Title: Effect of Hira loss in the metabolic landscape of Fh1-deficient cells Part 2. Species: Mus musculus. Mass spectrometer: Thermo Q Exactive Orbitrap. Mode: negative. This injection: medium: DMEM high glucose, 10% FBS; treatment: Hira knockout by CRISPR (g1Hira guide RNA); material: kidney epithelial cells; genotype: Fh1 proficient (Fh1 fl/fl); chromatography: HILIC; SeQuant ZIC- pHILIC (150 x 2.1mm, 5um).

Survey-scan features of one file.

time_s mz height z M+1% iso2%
18 101.061 8.9e6 1 6 -
28 101.061 8.9e6 - - -
32 166.054 5.4e6 - - -
43 101.061 8.9e6 - - -
60 166.054 5.7e6 - - -
63 101.061 8.8e6 - - -
63 91.022 3.4e6 - - -
70 885.552 5.4e6 1 52 -
70 747.520 3.9e6 1 76 28
70 788.547 3.5e6 1 43 9
70 887.566 3.4e6 1 45 17
70 760.515 3.2e6 1 43 15
70 861.551 1.7e6 1 43 -
70 859.536 1.7e6 1 54 -
70 786.531 1.7e6 1 54 -
70 773.535 1.6e6 1 71 -
70 812.547 1.5e6 1 47 30
70 745.504 1.4e6 - - -
70 836.544 1.4e6 1 46 25
70 835.535 1.4e6 - - -
70 834.529 1.3e6 - - -
70 883.536 1.2e6 1 53 -
70 771.520 1.1e6 - - -
71 473.283 4.4e6 1 30 6
71 746.513 1.8e6 - - -
72 722.515 1.6e6 1 44 -
72 766.538 1.4e6 1 57 -
72 750.547 1.3e6 1 43 -
72 724.530 1.1e6 1 46 -
73 655.423 2.7e6 1 43 13
75 818.557 5.6e6 1 49 -
75 846.588 3.5e6 1 48 -
75 844.573 1.7e6 1 50 -
75 842.557 1.2e6 1 44 -
76 792.541 8.6e6 1 48 19
76 820.573 7.9e6 1 45 13
76 790.525 2.8e6 1 43 -
76 778.562 1.4e6 1 44 13
76 764.514 1.4e6 1 50 -
76 806.593 1.4e6 1 47 14
76 816.541 1.0e6 1 52 -
77 283.265 4.8e6 1 18 -
77 281.249 2.7e6 1 19 -
77 763.562 2.1e6 1 44 13
77 265.148 9.8e5 1 12 -
78 253.218 1.9e6 1 18 -
80 255.233 7.1e6 1 18 2
80 277.181 3.7e6 1 20 -
80 251.096 1.7e6 1 11 -
80 227.202 1.2e6 1 19 -
81 388.156 5.0e6 1 24 -
81 293.176 4.8e6 1 15 -
82 171.139 2.1e6 - - -
83 395.244 3.4e7 1 23 3
85 205.160 1.6e6 1 18 -
85 431.221 1.2e6 1 26 31
85 393.229 1.1e6 1 24 -
86 157.123 3.6e6 - - -
87 556.326 1.3e6 1 30 6
89 339.182 2.4e6 1 22 -
89 165.041 1.4e6 - - -
90 87.045 1.6e6 - - -
91 143.108 3.0e6 - - -
92 237.125 6.9e6 1 13 -
94 129.056 1.2e7 1 5 -
94 190.054 4.2e6 - - -
94 202.109 1.5e6 - - -
94 174.059 1.2e6 - - -
95 183.082 2.5e8 1 10 1
95 182.076 9.5e6 - - -
95 139.093 6.2e6 1 8 -
95 367.172 4.5e6 1 19 -
95 579.334 1.3e6 1 27 -
95 178.051 1.0e6 - - -
97 87.045 1.7e6 - - -
97 140.072 1.0e6 - - -
100 402.194 2.0e6 1 22 -
101 218.103 1.7e7 1 9 1
101 437.215 1.1e6 1 21 -
102 121.030 1.3e6 - - -
104 353.049 1.4e6 1 20 5
105 166.054 6.7e6 - - -
105 91.022 3.4e6 - - -
105 128.035 1.1e6 - - -
106 101.061 8.6e6 - - -
106 169.098 1.9e6 - - -
110 166.054 6.6e6 - - -
112 75.009 3.0e6 - - -
112 128.035 1.1e6 - - -
115 75.009 1.9e7 - - -
121 75.009 6.3e7 1 2 1
121 115.077 3.6e6 - - -
121 157.123 3.0e6 - - -
121 93.035 2.2e6 - - -
124 87.045 1.7e6 - - -
125 75.009 7.0e7 - - -
130 93.035 2.5e6 - - -
131 128.035 1.1e6 - - -
135 75.009 8.5e7 1 2 -
135 115.077 3.8e6 - - -
135 157.123 3.6e6 - - -
135 91.022 3.6e6 - - -
135 171.139 2.3e6 - - -
135 76.012 2.1e6 - - -
135 129.092 1.6e6 - - -
136 128.035 1.1e6 - - -
140 93.035 2.4e6 - - -
145 115.077 4.1e6 - - -
145 143.108 3.2e6 - - -
145 129.092 1.6e6 - - -
151 129.056 1.6e6 1 6 -
151 293.176 1.0e6 1 20 -
153 792.541 1.4e6 1 47 23
155 239.140 1.3e6 1 13 -
157 166.054 1.0e7 1 6 4
158 237.125 2.0e7 1 12 1
158 556.326 1.4e6 1 29 -
158 599.321 1.1e6 1 25 -
158 621.305 1.0e6 1 36 -
158 597.305 9.8e5 - - -
159 183.082 7.0e8 1 10 -
159 353.049 3.7e7 1 21 3
159 182.076 2.7e7 - - -
159 139.093 1.8e7 - - -
159 134.047 9.5e6 - - -
159 121.030 3.8e6 1 9 -
159 371.060 3.7e6 - - -
159 421.215 2.1e6 - - -
159 394.170 1.7e6 - - -
159 296.082 1.5e6 - - -
159 128.035 1.4e6 - - -
159 157.051 1.1e6 - - -
159 154.087 1.1e6 - - -
159 171.066 1.1e6 - - -
159 226.109 1.1e6 - - -
159 117.056 1.0e6 - - -
159 404.188 1.0e6 1 33 -
160 101.061 1.0e7 - - -
160 178.051 2.6e6 - - -
160 100.023 1.7e6 - - -
160 87.009 1.5e6 - - -
160 85.030 1.4e6 - - -
160 144.012 1.0e6 - - -
160 194.049 1.0e6 - - -
162 75.009 9.1e6 1 3 -
163 168.067 4.8e6 1 8 -
163 352.157 1.6e6 1 16 -
165 101.061 9.3e6 - - -
165 75.009 4.1e6 - - -
173 87.009 3.7e6 - - -
174 121.030 1.1e6 - - -
178 87.009 6.6e6 1 3 1
179 218.103 2.3e7 1 9 1
179 101.061 9.2e6 - - -
179 437.215 4.0e6 1 20 4
181 91.022 3.3e6 - - -
182 101.061 8.9e6 - - -
186 130.051 1.0e6 1 5 -
188 89.025 2.9e6 - - -
191 166.054 6.2e6 - - -
193 101.061 9.4e6 - - -
193 91.022 3.4e6 - - -
194 89.025 5.1e6 - - -
194 190.072 1.1e6 1 9 -
197 166.018 1.8e6 1 4 4
197 134.047 1.5e6 1 6 -
198 129.092 1.6e6 - - -
199 89.025 8.9e6 - - -
205 89.024 1.6e7 1 6 -
206 89.024 2.8e7 1 3 -
206 166.054 6.4e6 - - -
206 160.062 2.4e6 1 6 -
206 112.052 1.4e6 1 5 -
208 181.051 1.3e6 1 9 -
210 89.024 6.1e7 1 3 1
213 187.042 1.1e6 1 7 -
216 89.025 6.1e7 1 4 -
216 87.045 1.6e6 - - -
220 164.072 5.5e7 1 10 -
220 169.098 2.1e6 1 8 -
220 170.997 1.2e6 1 4 6
220 147.045 1.1e6 1 10 -
220 404.189 1.1e6 1 32 -
221 101.061 9.3e6 - - -
222 121.030 1.1e6 - - -
226 135.066 1.6e6 1 6 -
231 166.054 6.2e6 - - -
233 101.061 9.2e6 - - -
233 91.022 3.5e6 - - -
240 146.966 2.7e6 - - -
240 273.076 1.1e6 1 8 4
245 131.091 1.2e6 - - -
249 121.030 1.2e6 - - -
251 101.061 9.5e6 - - -
251 166.054 5.4e6 - - -
254 130.087 4.8e7 1 6 -
256 257.078 3.0e6 1 11 2
256 339.123 1.8e6 1 16 5
257 128.035 1.4e8 1 5 1
257 217.083 2.8e6 - - -
257 279.060 2.3e6 1 11 -
259 111.020 1.3e6 - - -
260 171.139 2.2e6 - - -
260 155.010 1.5e6 - - -
261 166.054 5.5e6 - - -
261 129.092 1.5e6 1 15 -
264 101.061 9.5e6 1 5 -
264 91.022 3.6e6 - - -
275 121.030 1.3e6 - - -
276 101.061 9.2e6 - - -
278 166.054 6.8e6 - - -
279 187.072 2.6e6 - - -
279 98.025 1.2e6 1 5 -
280 146.046 2.8e7 1 6 3
280 131.091 2.6e6 - - -
280 116.035 1.5e6 - - -
281 91.022 3.5e6 - - -
286 148.044 9.2e6 - - -
288 129.092 1.5e6 - - -
289 101.061 9.4e6 - - -
289 166.054 6.5e6 - - -
296 148.044 2.6e7 1 0 4
296 203.067 1.4e6 1 10 -
296 129.092 1.4e6 - - -
296 149.047 1.4e6 - - -
296 404.189 1.1e6 1 29 4
296 319.077 1.0e6 1 12 8
299 169.098 2.3e6 1 8 -
300 166.054 6.7e6 - - -
300 170.997 1.1e6 - - -
304 101.061 9.1e6 - - -
304 129.092 1.4e6 - - -
312 166.054 6.3e6 - - -
312 129.092 1.4e6 - - -
317 203.083 1.1e7 1 12 -
318 101.061 9.1e6 - - -
318 414.171 1.4e6 1 21 4
318 121.030 1.2e6 - - -
319 91.022 3.4e6 - - -
327 166.054 6.2e6 - - -
327 129.092 1.5e6 - - -
333 101.061 9.0e6 - - -
337 151.026 2.4e6 1 7 -
341 171.139 2.0e6 - - -
342 166.054 6.9e6 1 5 -
342 129.092 1.4e6 - - -
356 166.054 7.0e6 - - -
358 101.061 8.7e6 - - -
361 101.061 8.9e6 - - -
362 116.072 2.0e7 1 6 -
362 237.125 4.3e6 1 12 -
362 128.035 1.7e6 - - -
365 94.981 1.6e6 - - -
365 129.092 1.5e6 - - -
368 124.122 8.9e6 1 5 -
370 101.061 9.2e6 - - -
370 166.054 7.0e6 - - -
373 129.092 1.4e6 - - -
375 101.061 9.3e6 - - -
375 166.054 6.8e6 - - -
375 171.139 2.1e6 - - -
380 171.139 2.0e6 - - -
382 129.092 1.4e6 - - -
383 151.061 3.5e6 1 6 1
388 101.061 8.9e6 - - -
388 91.022 3.5e6 - - -
396 114.056 1.6e7 1 6 -
396 101.061 9.1e6 - - -
396 80.917 1.6e6 - - -
399 78.919 1.4e6 - - -
406 166.054 6.7e6 - - -
407 129.092 1.4e6 - - -
412 101.061 9.1e6 - - -
412 91.022 3.5e6 - - -
414 143.108 3.0e6 - - -
414 129.092 1.4e6 - - -
414 121.030 1.2e6 - - -
421 121.030 1.1e6 - - -
425 101.061 8.6e6 - - -
425 128.035 1.6e6 - - -
426 135.030 4.5e6 - - -
426 129.092 1.4e6 - - -
433 98.967 2.4e6 - - -
439 96.970 9.2e6 - - -
441 367.105 1.2e6 1 15 4
443 179.056 2.3e6 1 9 -
444 143.108 2.4e6 - - -
444 89.025 1.2e6 - - -
444 92.928 9.9e5 - - -
445 121.030 1.0e6 - - -
446 215.033 8.0e7 1 7 35
446 156.043 1.3e6 1 5 35
446 170.997 1.2e6 1 5 -
452 92.928 1.5e6 - - -
455 208.935 1.1e6 - - -
456 180.067 1.8e7 1 10 1
456 246.057 8.4e6 1 8 37
457 196.065 1.1e6 1 7 7
459 96.970 1.6e7 - - -
459 216.043 3.9e6 - - -
460 169.098 3.1e6 1 9 -
460 218.040 1.5e6 - - -
462 92.928 1.7e6 - - -
464 94.925 1.4e6 - - -
466 92.928 1.7e6 - - -
468 96.970 1.7e7 - - -
471 157.037 3.2e6 - - -
473 98.967 6.2e6 1 1 -
475 96.970 1.7e7 - - -
475 101.061 4.9e6 - - -
475 143.108 1.7e6 - - -
483 96.970 1.9e7 1 1 36
485 128.035 7.5e6 1 5 1
485 117.019 2.0e6 1 5 -
488 94.925 1.1e6 - - -
489 287.052 2.5e6 1 9 -
489 121.030 1.0e6 - - -
490 217.048 7.9e7 1 7 35
490 129.092 1.3e6 - - -
493 101.061 8.6e6 1 5 -
493 134.895 2.1e6 - - -
495 135.030 1.7e6 - - -
497 87.045 1.7e6 - - -
498 101.061 8.7e6 - - -
498 166.054 5.6e6 - - -
498 129.092 1.5e6 - - -
499 181.072 1.7e7 1 7 -
499 371.137 3.9e6 1 13 3
499 370.141 1.0e6 - - -
503 166.054 6.5e6 - - -
503 129.092 1.5e6 - - -
508 167.021 1.4e6 - - -
509 89.025 9.8e5 - - -
512 121.030 1.3e6 - - -
513 165.041 1.4e6 1 6 -
514 115.077 3.7e6 - - -
515 91.022 3.4e6 - - -
515 129.092 1.4e6 - - -
517 94.981 1.3e6 - - -
518 101.061 8.9e6 - - -
519 166.054 7.7e6 1 5 4
522 129.092 1.4e6 - - -
522 94.981 1.4e6 - - -
525 245.114 1.2e6 1 11 -
527 101.061 8.8e6 - - -
531 89.025 1.5e6 - - -
532 245.043 1.1e7 1 6 2
532 138.020 1.1e6 - - -
538 121.030 1.2e6 - - -
541 179.056 4.9e6 - - -
541 349.162 3.2e6 1 14 2
541 359.120 2.5e6 1 14 4
541 169.098 1.9e6 1 8 -
542 113.025 1.5e6 - - -
544 143.108 2.9e6 - - -
544 89.025 2.8e6 1 5 -
544 171.139 2.0e6 - - -
544 101.024 1.2e6 - - -
548 166.054 6.4e6 - - -
549 87.045 1.8e6 - - -
551 96.970 1.2e6 - - -
551 131.046 1.2e6 - - -
552 143.108 2.8e6 - - -
552 121.030 1.2e6 - - -
552 94.981 1.2e6 - - -
554 128.035 2.6e6 - - -
556 298.114 7.8e7 1 11 2
556 118.051 7.1e7 1 0 1
556 195.051 3.9e7 1 7 1
556 119.054 3.3e6 1 2 -
556 259.091 2.6e6 1 9 -
556 329.139 1.9e6 1 15 4
556 96.970 1.2e6 - - -
556 306.100 9.7e5 1 12 -
557 101.061 9.0e6 - - -
557 242.052 2.0e6 1 7 -
557 131.046 1.5e6 1 6 -
557 311.110 1.3e6 1 14 2
558 215.033 2.1e7 1 6 35
558 113.025 1.5e6 - - -
559 166.054 6.0e6 - - -
561 91.022 3.6e6 - - -
561 101.024 1.2e6 - - -
563 101.061 8.7e6 1 6 -
563 367.105 6.4e6 1 14 3
563 366.109 1.6e6 - - -
563 277.033 1.1e6 - - -
564 93.035 2.2e6 - - -
564 347.103 2.1e6 1 13 5
564 113.025 1.8e6 1 6 -
564 417.189 1.4e6 - - -
564 547.169 1.2e6 1 21 3
566 89.025 3.2e6 - - -
566 96.970 1.4e6 - - -
566 161.046 1.2e6 1 8 -
567 308.099 1.2e6 1 12 -
569 335.096 1.6e6 1 16 9
571 271.004 1.4e6 - - -
571 96.970 1.2e6 - - -
571 130.051 1.0e6 - - -
